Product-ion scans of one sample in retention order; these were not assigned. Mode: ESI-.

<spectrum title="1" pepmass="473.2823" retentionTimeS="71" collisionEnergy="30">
<Mz>59.014</Mz>
<intensity>100</intensity>
</spectrum>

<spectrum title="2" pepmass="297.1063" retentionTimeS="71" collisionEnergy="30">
<Mz>121.029 59.014 163.034 57.034 279.195</Mz>
<intensity>100 88 77 56 51</intensity>
</spectrum>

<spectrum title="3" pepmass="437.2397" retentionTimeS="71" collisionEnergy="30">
<Mz>61.988 97.066 113.060 59.014 198.086 152.995</Mz>
<intensity>100 50 40 33 29 26</intensity>
</spectrum>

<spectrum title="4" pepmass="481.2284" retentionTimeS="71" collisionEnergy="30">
<Mz>61.988 87.009 413.432 59.014 144.181 113.061 76.998 97.066 56.996 205.958</Mz>
<intensity>100 89 66 63 61 60 55 55 54 51</intensity>
</spectrum>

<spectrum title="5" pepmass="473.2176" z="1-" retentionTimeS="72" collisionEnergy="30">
<Mz>59.014</Mz>
<intensity>100</intensity>
</spectrum>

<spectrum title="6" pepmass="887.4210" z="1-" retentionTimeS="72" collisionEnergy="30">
<Mz>221.397 146.206 157.567 635.244</Mz>
<intensity>100 96 94 93</intensity>
</spectrum>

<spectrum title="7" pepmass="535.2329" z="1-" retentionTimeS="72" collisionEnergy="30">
<Mz>121.029 97.066 59.014 113.062 240.030 87.009 61.988</Mz>
<intensity>100 7 6 5 4 4 4</intensity>
</spectrum>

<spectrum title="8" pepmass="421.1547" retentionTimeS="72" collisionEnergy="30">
<Mz>80.965 59.014 367.090 113.061 99.089 87.009 346.901</Mz>
<intensity>100 87 52 52 34 33 31</intensity>
</spectrum>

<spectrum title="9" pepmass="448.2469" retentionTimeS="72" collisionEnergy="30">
<Mz>61.988 448.247 152.996 171.007 78.959 374.211 59.014 225.008 226.009</Mz>
<intensity>100 73 15 13 10 5 5 4 2</intensity>
</spectrum>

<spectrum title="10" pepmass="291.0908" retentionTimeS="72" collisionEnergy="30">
<Mz>291.092 59.014 211.251 134.978</Mz>
<intensity>100 41 18 17</intensity>
</spectrum>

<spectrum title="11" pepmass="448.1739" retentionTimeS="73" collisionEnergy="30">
<Mz>61.988 171.006 152.995 78.959 374.210 225.008 59.014 226.007</Mz>
<intensity>100 12 10 6 4 3 3 2</intensity>
</spectrum>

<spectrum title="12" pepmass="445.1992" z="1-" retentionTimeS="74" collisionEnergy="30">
<Mz>225.008 61.988 59.014 429.053 357.176 60.017 387.186 146.044 226.009 199.105</Mz>
<intensity>100 91 85 21 17 11 8 8 8 7</intensity>
</spectrum>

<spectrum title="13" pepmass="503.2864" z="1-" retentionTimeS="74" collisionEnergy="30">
<Mz>89.025 59.014 87.009 286.905 117.056 99.045 113.061 57.034</Mz>
<intensity>100 71 44 35 34 33 31 28</intensity>
</spectrum>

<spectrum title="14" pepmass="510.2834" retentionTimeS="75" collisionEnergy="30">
<Mz>295.229 492.980 61.988 284.977 433.014 69.025</Mz>
<intensity>100 87 86 52 48 19</intensity>
</spectrum>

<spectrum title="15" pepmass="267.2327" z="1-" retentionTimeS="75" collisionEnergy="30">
<Mz>267.233 221.762</Mz>
<intensity>100 4</intensity>
</spectrum>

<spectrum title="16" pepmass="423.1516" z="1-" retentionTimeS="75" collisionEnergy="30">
<Mz>367.094 217.799 51.986 82.902</Mz>
<intensity>100 95 90 86</intensity>
</spectrum>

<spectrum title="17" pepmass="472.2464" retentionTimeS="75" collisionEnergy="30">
<Mz>59.014</Mz>
<intensity>100</intensity>
</spectrum>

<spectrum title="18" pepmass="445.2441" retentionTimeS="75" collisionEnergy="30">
<Mz>59.014 355.168 385.179 427.058 353.039 284.975</Mz>
<intensity>100 44 28 8 3 2</intensity>
</spectrum>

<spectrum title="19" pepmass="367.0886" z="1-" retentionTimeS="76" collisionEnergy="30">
<Mz>352.057 367.088 59.747 96.511 350.077 202.752</Mz>
<intensity>100 31 19 18 18 16</intensity>
</spectrum>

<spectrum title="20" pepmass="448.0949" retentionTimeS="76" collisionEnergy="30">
<Mz>61.988 226.009 171.006 59.014 225.009 78.959 152.995</Mz>
<intensity>100 6 5 5 4 3 3</intensity>
</spectrum>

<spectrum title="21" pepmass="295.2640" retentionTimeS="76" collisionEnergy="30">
<Mz>59.014 235.101 295.265 236.104 60.017 234.106 78.103 181.044</Mz>
<intensity>100 63 37 7 6 6 5 4</intensity>
</spectrum>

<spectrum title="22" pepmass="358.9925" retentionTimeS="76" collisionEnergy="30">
<Mz>59.014 358.996 299.027 87.009 57.034</Mz>
<intensity>100 29 25 18 13</intensity>
</spectrum>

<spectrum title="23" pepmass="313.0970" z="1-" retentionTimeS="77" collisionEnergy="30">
<Mz>143.901 79.957 313.096 59.014 144.909 80.965 91.022 87.009</Mz>
<intensity>100 39 24 10 9 8 7 2</intensity>
</spectrum>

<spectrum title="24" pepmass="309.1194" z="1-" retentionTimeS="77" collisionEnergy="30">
<Mz>59.014 291.091 249.099 291.195</Mz>
<intensity>100 37 18 5</intensity>
</spectrum>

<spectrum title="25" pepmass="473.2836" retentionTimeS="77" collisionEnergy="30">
<Mz>59.014 473.283</Mz>
<intensity>100 3</intensity>
</spectrum>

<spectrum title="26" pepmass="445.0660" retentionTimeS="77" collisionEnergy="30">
<Mz>59.014 355.168 385.178 427.055</Mz>
<intensity>100 46 27 4</intensity>
</spectrum>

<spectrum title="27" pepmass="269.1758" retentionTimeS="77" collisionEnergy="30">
<Mz>269.177 72.994</Mz>
<intensity>100 59</intensity>
</spectrum>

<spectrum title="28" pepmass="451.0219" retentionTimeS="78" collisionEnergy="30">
<Mz>61.988 59.014 433.011 284.976 358.994 418.962 299.183</Mz>
<intensity>100 82 64 63 56 42 36</intensity>
</spectrum>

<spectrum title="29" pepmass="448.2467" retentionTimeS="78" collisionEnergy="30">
<Mz>61.988 448.246 226.009 225.008 227.004</Mz>
<intensity>100 6 6 5 2</intensity>
</spectrum>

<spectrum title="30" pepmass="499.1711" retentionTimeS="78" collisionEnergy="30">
<Mz>112.985 68.996 59.014 152.996 171.007 78.960 402.336</Mz>
<intensity>100 16 8 6 6 6 5</intensity>
</spectrum>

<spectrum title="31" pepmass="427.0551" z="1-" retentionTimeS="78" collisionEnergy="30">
<Mz>427.057 367.089 59.014 87.009</Mz>
<intensity>100 67 62 18</intensity>
</spectrum>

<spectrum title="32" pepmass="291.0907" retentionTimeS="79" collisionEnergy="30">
<Mz>59.014 291.092 129.562 81.808</Mz>
<intensity>100 88 43 42</intensity>
</spectrum>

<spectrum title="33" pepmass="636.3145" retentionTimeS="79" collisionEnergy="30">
<Mz>636.315 454.431 294.742 291.067</Mz>
<intensity>100 9 9 7</intensity>
</spectrum>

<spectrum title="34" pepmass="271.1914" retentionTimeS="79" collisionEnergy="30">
<Mz>271.194 87.009 59.014 65.987 137.097 92.899</Mz>
<intensity>100 74 48 40 37 35</intensity>
</spectrum>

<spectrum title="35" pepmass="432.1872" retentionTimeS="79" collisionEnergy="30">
<Mz>284.975 354.039 59.014 416.983 61.988 106.939 82.119</Mz>
<intensity>100 26 21 20 16 13 11</intensity>
</spectrum>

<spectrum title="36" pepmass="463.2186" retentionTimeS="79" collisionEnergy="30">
<Mz>59.014 217.002 304.429 84.912 54.229</Mz>
<intensity>100 79 63 59 58</intensity>
</spectrum>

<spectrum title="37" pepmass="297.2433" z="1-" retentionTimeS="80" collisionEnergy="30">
<Mz>297.243 59.014</Mz>
<intensity>100 11</intensity>
</spectrum>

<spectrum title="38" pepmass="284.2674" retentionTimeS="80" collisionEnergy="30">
<Mz>284.267 158.130 61.242 279.572 144.076</Mz>
<intensity>100 10 10 10 9</intensity>
</spectrum>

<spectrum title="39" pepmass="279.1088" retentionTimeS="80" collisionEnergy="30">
<Mz>121.587 56.833 109.397 118.116 258.398</Mz>
<intensity>100 100 94 92 86</intensity>
</spectrum>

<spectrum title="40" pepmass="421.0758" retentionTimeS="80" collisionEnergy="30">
<Mz>367.089 59.014 97.065 150.869 51.956 186.214 132.935</Mz>
<intensity>100 79 33 28 28 27 27</intensity>
</spectrum>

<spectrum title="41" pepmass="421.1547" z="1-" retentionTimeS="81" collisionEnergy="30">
<Mz>367.088 59.014 111.045 80.965 293.073 64.934</Mz>
<intensity>100 78 55 49 49 44</intensity>
</spectrum>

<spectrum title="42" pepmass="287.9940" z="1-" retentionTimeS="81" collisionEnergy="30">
<Mz>59.014 203.974 227.974 93.969</Mz>
<intensity>100 11 7 6</intensity>
</spectrum>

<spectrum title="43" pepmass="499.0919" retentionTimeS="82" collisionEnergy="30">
<Mz>112.985 152.996 171.006 68.996 78.959 59.014 209.266 384.419 424.224 463.072</Mz>
<intensity>100 22 22 20 14 11 7 6 6 6</intensity>
</spectrum>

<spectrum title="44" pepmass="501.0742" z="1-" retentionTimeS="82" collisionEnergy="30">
<Mz>501.078 112.986 284.974 59.014 485.047 353.036 80.884 290.720</Mz>
<intensity>100 53 47 43 28 27 22 19</intensity>
</spectrum>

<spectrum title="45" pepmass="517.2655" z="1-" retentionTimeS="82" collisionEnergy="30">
<Mz>436.247 61.989 235.988 442.076</Mz>
<intensity>100 41 27 25</intensity>
</spectrum>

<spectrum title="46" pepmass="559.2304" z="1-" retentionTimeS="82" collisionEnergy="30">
<Mz>173.045 112.986 395.077 104.118 68.895</Mz>
<intensity>100 15 15 12 10</intensity>
</spectrum>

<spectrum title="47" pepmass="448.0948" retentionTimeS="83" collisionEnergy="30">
<Mz>61.988 226.009 225.008 59.014</Mz>
<intensity>100 13 13 6</intensity>
</spectrum>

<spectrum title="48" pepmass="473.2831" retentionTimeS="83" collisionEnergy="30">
<Mz>59.014 473.282 87.009</Mz>
<intensity>100 16 3</intensity>
</spectrum>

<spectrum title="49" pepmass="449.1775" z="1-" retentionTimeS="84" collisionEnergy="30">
<Mz>61.988 225.009 227.006 367.090 226.009 87.009 215.092 50.949</Mz>
<intensity>100 32 28 18 17 17 15 14</intensity>
</spectrum>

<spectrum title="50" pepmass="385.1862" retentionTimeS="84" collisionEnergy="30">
<Mz>367.089 385.181 59.014 293.072 112.986</Mz>
<intensity>100 75 69 62 26</intensity>
</spectrum>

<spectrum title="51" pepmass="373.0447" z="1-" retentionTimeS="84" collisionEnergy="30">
<Mz>357.014 59.014 225.008 312.783</Mz>
<intensity>100 37 22 8</intensity>
</spectrum>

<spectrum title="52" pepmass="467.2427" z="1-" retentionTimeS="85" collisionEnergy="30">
<Mz>59.014 61.989 60.916 89.804</Mz>
<intensity>100 16 10 10</intensity>
</spectrum>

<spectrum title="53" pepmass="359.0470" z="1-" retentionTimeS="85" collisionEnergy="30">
<Mz>59.014 300.029 150.638 107.738</Mz>
<intensity>100 33 9 9</intensity>
</spectrum>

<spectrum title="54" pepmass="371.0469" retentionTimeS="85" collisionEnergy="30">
<Mz>59.014 353.040 77.069</Mz>
<intensity>100 71 28</intensity>
</spectrum>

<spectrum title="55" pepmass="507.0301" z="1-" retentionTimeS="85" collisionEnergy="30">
<Mz>284.974 61.989 145.076 121.052</Mz>
<intensity>100 12 9 8</intensity>
</spectrum>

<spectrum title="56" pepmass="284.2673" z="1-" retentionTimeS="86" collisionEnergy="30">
<Mz>284.268 59.014 90.791 128.330</Mz>
<intensity>100 11 8 8</intensity>
</spectrum>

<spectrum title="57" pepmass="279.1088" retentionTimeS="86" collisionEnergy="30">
<Mz>110.561 106.769 55.417 57.531</Mz>
<intensity>100 94 92 90</intensity>
</spectrum>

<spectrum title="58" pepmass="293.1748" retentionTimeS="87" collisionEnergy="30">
<Mz>59.014 233.103 293.178 163.005 233.130 191.073 193.161 234.105 51.940 83.922</Mz>
<intensity>100 78 17 6 6 6 5 5 3 3</intensity>
</spectrum>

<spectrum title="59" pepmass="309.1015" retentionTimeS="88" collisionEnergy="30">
<Mz>291.091 219.051 150.989 291.198</Mz>
<intensity>100 70 61 41</intensity>
</spectrum>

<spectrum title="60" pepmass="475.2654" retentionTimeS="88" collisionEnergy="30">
<Mz>475.266 59.014 61.989 152.995 171.007 99.044 228.831 217.003 257.777 78.959</Mz>
<intensity>100 59 19 15 14 14 12 12 12 12</intensity>
</spectrum>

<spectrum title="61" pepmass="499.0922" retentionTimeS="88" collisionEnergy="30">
<Mz>112.985 59.014 68.996 198.033 404.949 143.099 54.967</Mz>
<intensity>100 15 11 10 8 8 7</intensity>
</spectrum>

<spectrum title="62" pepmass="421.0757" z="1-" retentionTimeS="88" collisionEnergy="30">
<Mz>59.014 367.086 80.965 121.029 251.964 115.965 99.044</Mz>
<intensity>100 91 83 60 43 43 42</intensity>
</spectrum>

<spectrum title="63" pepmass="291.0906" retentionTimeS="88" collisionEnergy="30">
<Mz>291.090 59.014 121.068</Mz>
<intensity>100 71 52</intensity>
</spectrum>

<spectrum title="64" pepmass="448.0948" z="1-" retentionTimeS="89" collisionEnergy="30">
<Mz>61.988 59.014 71.089 50.016</Mz>
<intensity>100 11 9 9</intensity>
</spectrum>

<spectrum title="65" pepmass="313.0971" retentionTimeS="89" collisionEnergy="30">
<Mz>91.022 59.014 143.902 74.991 143.072 87.009</Mz>
<intensity>100 22 8 7 5 4</intensity>
</spectrum>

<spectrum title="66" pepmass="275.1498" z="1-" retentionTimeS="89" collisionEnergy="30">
<Mz>275.152 59.014 143.072 99.045 87.009 199.206 84.921</Mz>
<intensity>100 86 45 40 36 32 31</intensity>
</spectrum>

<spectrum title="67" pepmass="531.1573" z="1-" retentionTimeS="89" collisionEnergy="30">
<Mz>145.051 127.040 449.474 68.962 59.014 383.840</Mz>
<intensity>100 41 39 38 36 36</intensity>
</spectrum>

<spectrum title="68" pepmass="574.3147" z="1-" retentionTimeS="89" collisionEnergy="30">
<Mz>275.201 500.281 61.988 501.291 206.117 340.135 63.903 308.864 293.714 376.351</Mz>
<intensity>100 32 14 10 10 9 9 9 9 9</intensity>
</spectrum>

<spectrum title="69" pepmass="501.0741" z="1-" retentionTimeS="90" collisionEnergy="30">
<Mz>501.077 353.039 59.014 284.974 112.985 87.009 121.029 368.363 208.993 151.017</Mz>
<intensity>100 53 35 32 29 23 21 21 21 20</intensity>
</spectrum>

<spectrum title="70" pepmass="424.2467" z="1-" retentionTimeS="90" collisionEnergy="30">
<Mz>61.988 50.575 342.678 141.729 210.560 82.582 108.419 137.251 216.600 142.723</Mz>
<intensity>100 46 42 40 39 37 37 37 36 36</intensity>
</spectrum>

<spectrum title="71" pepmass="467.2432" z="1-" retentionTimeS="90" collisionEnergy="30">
<Mz>59.014 61.988 87.009 195.001</Mz>
<intensity>100 21 21 11</intensity>
</spectrum>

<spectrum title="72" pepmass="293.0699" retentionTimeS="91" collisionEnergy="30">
<Mz>59.014 293.071 233.105 191.072 163.003 237.078 193.086</Mz>
<intensity>100 77 64 58 56 26 25</intensity>
</spectrum>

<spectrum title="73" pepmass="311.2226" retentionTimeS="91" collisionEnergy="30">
<Mz>311.221 59.014 161.886 149.906 56.898</Mz>
<intensity>100 51 51 49 47</intensity>
</spectrum>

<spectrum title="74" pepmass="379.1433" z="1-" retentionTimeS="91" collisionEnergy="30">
<Mz>361.133 59.014 57.035 223.381 53.478</Mz>
<intensity>100 13 8 7 6</intensity>
</spectrum>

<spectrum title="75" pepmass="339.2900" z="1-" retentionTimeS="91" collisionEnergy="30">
<Mz>339.293 76.880</Mz>
<intensity>100 11</intensity>
</spectrum>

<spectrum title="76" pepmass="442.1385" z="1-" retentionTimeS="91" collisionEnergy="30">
<Mz>61.988 426.077 59.014 307.992 117.056 120.974</Mz>
<intensity>100 19 18 9 9 8</intensity>
</spectrum>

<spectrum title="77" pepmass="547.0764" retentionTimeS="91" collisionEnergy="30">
<Mz>59.014 87.009 238.888 102.028 354.171 234.867</Mz>
<intensity>100 64 33 31 29 28</intensity>
</spectrum>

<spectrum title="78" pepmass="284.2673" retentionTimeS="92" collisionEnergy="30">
<Mz>284.268 193.588 169.765 126.819 198.239 61.727 106.398 59.633</Mz>
<intensity>100 13 12 11 11 10 10 10</intensity>
</spectrum>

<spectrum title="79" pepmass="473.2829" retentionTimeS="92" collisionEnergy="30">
<Mz>59.014 473.282 276.205 87.009 208.881 284.948 366.863 278.229</Mz>
<intensity>100 62 6 5 4 4 4 4</intensity>
</spectrum>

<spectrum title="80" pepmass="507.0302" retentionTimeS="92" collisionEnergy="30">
<Mz>284.974 61.988 87.009 121.030 97.067</Mz>
<intensity>100 20 12 11 10</intensity>
</spectrum>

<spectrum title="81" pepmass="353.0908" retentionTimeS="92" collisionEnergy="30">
<Mz>59.014 293.071</Mz>
<intensity>100 31</intensity>
</spectrum>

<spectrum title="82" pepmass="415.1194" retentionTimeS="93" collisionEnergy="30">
<Mz>59.014 87.008 307.881</Mz>
<intensity>100 27 21</intensity>
</spectrum>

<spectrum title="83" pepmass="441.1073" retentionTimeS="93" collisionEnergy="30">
<Mz>425.075 59.014 363.133 357.013 61.988 80.917 441.109 244.272</Mz>
<intensity>100 51 34 23 22 19 17 15</intensity>
</spectrum>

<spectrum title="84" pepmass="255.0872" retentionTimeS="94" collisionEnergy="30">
<Mz>255.232 255.197 255.123 255.260</Mz>
<intensity>100 14 2 1</intensity>
</spectrum>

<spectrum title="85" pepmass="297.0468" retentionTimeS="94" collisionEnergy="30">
<Mz>65.936 147.166</Mz>
<intensity>100 92</intensity>
</spectrum>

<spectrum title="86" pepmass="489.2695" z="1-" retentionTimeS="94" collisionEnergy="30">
<Mz>489.268 59.014 143.071 80.965 267.827 77.990 409.237</Mz>
<intensity>100 96 57 52 44 39 38</intensity>
</spectrum>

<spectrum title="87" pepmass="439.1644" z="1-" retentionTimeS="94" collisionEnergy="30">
<Mz>361.132 421.101 59.014 78.919 394.437 160.896 334.037</Mz>
<intensity>100 19 10 9 7 7 7</intensity>
</spectrum>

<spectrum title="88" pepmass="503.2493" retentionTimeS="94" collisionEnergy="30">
<Mz>59.014 420.856 81.893 134.093 130.946 126.073 211.200 68.902</Mz>
<intensity>100 55 50 48 47 46 45 44</intensity>
</spectrum>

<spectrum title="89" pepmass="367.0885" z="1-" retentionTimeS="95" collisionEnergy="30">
<Mz>367.089 351.058 94.990 214.952 216.819 139.076</Mz>
<intensity>100 15 5 5 5 4</intensity>
</spectrum>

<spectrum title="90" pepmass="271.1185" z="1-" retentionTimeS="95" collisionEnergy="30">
<Mz>271.121 87.009 227.130 183.102 148.002</Mz>
<intensity>100 51 42 41 35</intensity>
</spectrum>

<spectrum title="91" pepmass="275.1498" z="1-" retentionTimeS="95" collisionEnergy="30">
<Mz>275.152 59.014 56.073 143.071 99.045 87.009 110.918</Mz>
<intensity>100 43 42 40 33 29 25</intensity>
</spectrum>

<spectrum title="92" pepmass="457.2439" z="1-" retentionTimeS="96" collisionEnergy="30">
<Mz>59.014 101.046 218.961 263.063</Mz>
<intensity>100 27 27 24</intensity>
</spectrum>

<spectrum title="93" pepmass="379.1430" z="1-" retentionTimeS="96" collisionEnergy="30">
<Mz>361.133 59.014 123.008 120.990</Mz>
<intensity>100 14 4 4</intensity>
</spectrum>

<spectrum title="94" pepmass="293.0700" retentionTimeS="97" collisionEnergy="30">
<Mz>293.071 59.014 233.104 147.143 177.936 137.990</Mz>
<intensity>100 41 19 12 12 12</intensity>
</spectrum>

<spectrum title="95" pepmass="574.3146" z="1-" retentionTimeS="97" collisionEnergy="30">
<Mz>275.202 61.988 500.281 364.818 184.863 284.970 274.944 93.111</Mz>
<intensity>100 59 42 32 29 27 26 24</intensity>
</spectrum>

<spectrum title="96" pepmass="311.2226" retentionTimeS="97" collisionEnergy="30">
<Mz>311.222 87.009</Mz>
<intensity>100 36</intensity>
</spectrum>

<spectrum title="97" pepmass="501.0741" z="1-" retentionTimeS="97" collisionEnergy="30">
<Mz>501.076 284.975 59.014 353.038 61.988 87.009 451.779 369.828 407.769 112.986</Mz>
<intensity>100 73 67 53 33 29 26 24 23 23</intensity>
</spectrum>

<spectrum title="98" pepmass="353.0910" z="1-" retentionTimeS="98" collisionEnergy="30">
<Mz>59.014 293.070 215.768</Mz>
<intensity>100 35 7</intensity>
</spectrum>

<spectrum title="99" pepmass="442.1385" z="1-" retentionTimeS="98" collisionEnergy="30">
<Mz>61.988 426.078 59.014 128.084</Mz>
<intensity>100 84 20 9</intensity>
</spectrum>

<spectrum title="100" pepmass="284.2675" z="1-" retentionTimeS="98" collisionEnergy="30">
<Mz>284.266 59.014 121.972</Mz>
<intensity>100 17 10</intensity>
</spectrum>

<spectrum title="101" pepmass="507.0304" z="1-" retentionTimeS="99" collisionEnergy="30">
<Mz>284.975 61.988 272.949 67.469 56.783 120.431</Mz>
<intensity>100 8 6 6 6 5</intensity>
</spectrum>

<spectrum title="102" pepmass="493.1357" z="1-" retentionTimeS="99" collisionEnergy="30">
<Mz>112.985 59.014 61.988 334.815 78.009 76.039</Mz>
<intensity>100 47 16 15 15 14</intensity>
</spectrum>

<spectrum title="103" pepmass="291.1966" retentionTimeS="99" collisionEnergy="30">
<Mz>59.014 291.195 86.517 84.847 86.257 58.212 182.782 147.374</Mz>
<intensity>100 72 52 50 48 48 46 46</intensity>
</spectrum>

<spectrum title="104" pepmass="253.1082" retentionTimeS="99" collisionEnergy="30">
<Mz>209.155 171.139 151.061 189.000 52.001</Mz>
<intensity>100 88 24 24 23</intensity>
</spectrum>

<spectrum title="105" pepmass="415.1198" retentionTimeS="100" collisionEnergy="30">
<Mz>59.014 121.030 87.009 163.178</Mz>
<intensity>100 25 22 18</intensity>
</spectrum>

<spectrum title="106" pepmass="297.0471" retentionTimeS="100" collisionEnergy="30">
<Mz>100.083</Mz>
<intensity>100</intensity>
</spectrum>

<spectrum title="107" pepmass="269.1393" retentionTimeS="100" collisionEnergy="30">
<Mz>200.054</Mz>
<intensity>100</intensity>
</spectrum>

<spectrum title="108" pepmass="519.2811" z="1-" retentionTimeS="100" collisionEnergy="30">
<Mz>59.014 231.282 61.988 496.173 93.907</Mz>
<intensity>100 60 57 57 54</intensity>
</spectrum>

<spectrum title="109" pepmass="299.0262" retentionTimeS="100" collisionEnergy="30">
<Mz>217.003 299.029 87.009 59.014</Mz>
<intensity>100 40 36 21</intensity>
</spectrum>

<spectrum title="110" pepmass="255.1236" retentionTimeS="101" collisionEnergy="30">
<Mz>173.046</Mz>
<intensity>100</intensity>
</spectrum>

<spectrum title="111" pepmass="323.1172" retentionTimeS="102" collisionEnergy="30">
<Mz>150.989 268.847 119.881 110.053</Mz>
<intensity>100 15 14 12</intensity>
</spectrum>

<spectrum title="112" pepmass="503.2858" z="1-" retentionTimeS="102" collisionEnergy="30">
<Mz>59.014 87.009 198.964 445.830 114.988</Mz>
<intensity>100 93 77 75 74</intensity>
</spectrum>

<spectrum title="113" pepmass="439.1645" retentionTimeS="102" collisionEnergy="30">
<Mz>361.135 421.099 161.814 59.014</Mz>
<intensity>100 62 50 49</intensity>
</spectrum>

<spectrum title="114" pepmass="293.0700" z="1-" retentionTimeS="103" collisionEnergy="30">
<Mz>293.069 59.014 96.959 153.069 193.127</Mz>
<intensity>100 34 16 15 15</intensity>
</spectrum>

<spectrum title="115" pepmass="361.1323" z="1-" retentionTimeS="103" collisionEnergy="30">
<Mz>59.014 361.136 97.066 124.130</Mz>
<intensity>100 60 17 17</intensity>
</spectrum>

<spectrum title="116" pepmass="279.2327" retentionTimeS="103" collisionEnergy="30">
<Mz>279.233 148.014</Mz>
<intensity>100 9</intensity>
</spectrum>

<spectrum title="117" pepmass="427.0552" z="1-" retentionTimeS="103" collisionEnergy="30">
<Mz>427.055 59.014 325.306 207.783</Mz>
<intensity>100 25 14 12</intensity>
</spectrum>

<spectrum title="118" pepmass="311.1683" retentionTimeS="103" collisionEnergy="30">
<Mz>311.169 83.889</Mz>
<intensity>100 9</intensity>
</spectrum>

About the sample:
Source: Caenorhabditis elegans
Acquired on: Thermo Orbitrap ID-X Tribrid
Study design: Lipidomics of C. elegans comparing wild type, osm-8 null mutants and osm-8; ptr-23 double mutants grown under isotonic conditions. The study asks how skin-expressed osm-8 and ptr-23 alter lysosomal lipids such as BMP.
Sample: material: whole worms (day 1 adults); method: negative mode lipidomics, C18; genotype: osm-8(dr170) ptr-23(dr180) double mutant; time: day 1 adult; medium: NGM plates with OP50, 51 mM NaCl
Title: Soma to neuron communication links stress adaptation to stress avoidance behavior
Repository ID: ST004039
